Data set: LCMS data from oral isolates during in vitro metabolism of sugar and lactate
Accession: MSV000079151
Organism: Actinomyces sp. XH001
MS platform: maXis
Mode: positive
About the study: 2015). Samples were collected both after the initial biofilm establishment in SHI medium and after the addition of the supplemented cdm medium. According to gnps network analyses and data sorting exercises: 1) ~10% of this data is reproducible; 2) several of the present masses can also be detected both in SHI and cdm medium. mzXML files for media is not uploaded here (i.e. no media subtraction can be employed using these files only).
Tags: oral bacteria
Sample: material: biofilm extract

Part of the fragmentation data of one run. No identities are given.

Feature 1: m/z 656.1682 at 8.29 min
strong (>30%): 616.175 617.175 557.161
medium (5-30%): 614.180 559.158 618.178 498.144 558.165 555.169 606.153 642.121 543.156
weak (<5%): 543.939 619.193 572.883 542.149 635.186 267.104 371.906 601.146 548.460 557.097

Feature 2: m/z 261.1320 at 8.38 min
strong (>30%): 261.130
medium (5-30%): 135.049 145.088 259.161 181.962 229.146 148.906 161.982 238.879 213.967 211.957 167.064 204.895 238.940 136.994 244.874
weak (<5%): 203.144

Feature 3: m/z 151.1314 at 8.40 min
strong (>30%): 135.104 134.096
medium (5-30%): 136.106 151.130 120.080

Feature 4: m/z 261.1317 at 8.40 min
strong (>30%): 261.130
medium (5-30%): 191.157 202.957 244.921 150.130 160.924 189.118 164.905 156.955 203.144 105.940 236.011 185.935 221.146

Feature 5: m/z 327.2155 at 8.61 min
strong (>30%): 327.214
medium (5-30%): 269.069 143.880 303.303 166.093 180.903 286.278 177.917 194.904 244.916 169.190 325.220 285.282

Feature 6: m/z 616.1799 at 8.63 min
strong (>30%): 616.176 557.164
medium (5-30%): 558.168 498.146 499.145 614.185 556.157 543.155 319.691 555.163 459.341 488.887 558.047 572.147 553.219 559.173 573.164 524.902 532.282 297.886 442.024
weak (<5%): 408.194

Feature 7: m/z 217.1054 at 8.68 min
strong (>30%): 217.106
medium (5-30%): 175.096 192.958 185.046 92.896 156.890 159.079 192.994 215.139 135.007 67.999 179.000 193.130

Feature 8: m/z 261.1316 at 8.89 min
strong (>30%): 261.129
medium (5-30%): 135.012 213.106 140.919 192.936 219.159 127.889 202.951 196.918 188.932 259.092 133.063 160.988 215.983 219.896 199.113
weak (<5%): 259.281

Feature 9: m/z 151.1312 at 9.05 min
strong (>30%): 135.104 134.096
medium (5-30%): 151.130 136.108 120.080
weak (<5%): 122.097 133.090 119.073

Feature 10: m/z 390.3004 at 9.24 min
strong (>30%): 390.299 348.998 149.022 339.999 360.012 328.920 347.908 360.115 303.186 290.948 329.996 362.995 346.973 267.159 319.000 357.924 192.978 344.272 180.954 293.929 224.835 324.994

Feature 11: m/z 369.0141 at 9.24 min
strong (>30%): 349.009 351.280 352.289 289.964 193.155 288.793 313.954 180.927 160.988 332.307 167.942 328.656 359.242 294.315 302.995 349.119 227.979 350.314 341.008 351.970 367.143 277.998

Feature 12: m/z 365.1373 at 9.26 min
strong (>30%): 365.135
medium (5-30%): 265.908 334.946 156.975 233.073 101.951 363.227 105.026 135.075 211.181 245.953 224.202 315.227 286.952 288.908 342.804 208.911 332.097 203.124 204.932 315.280 323.904
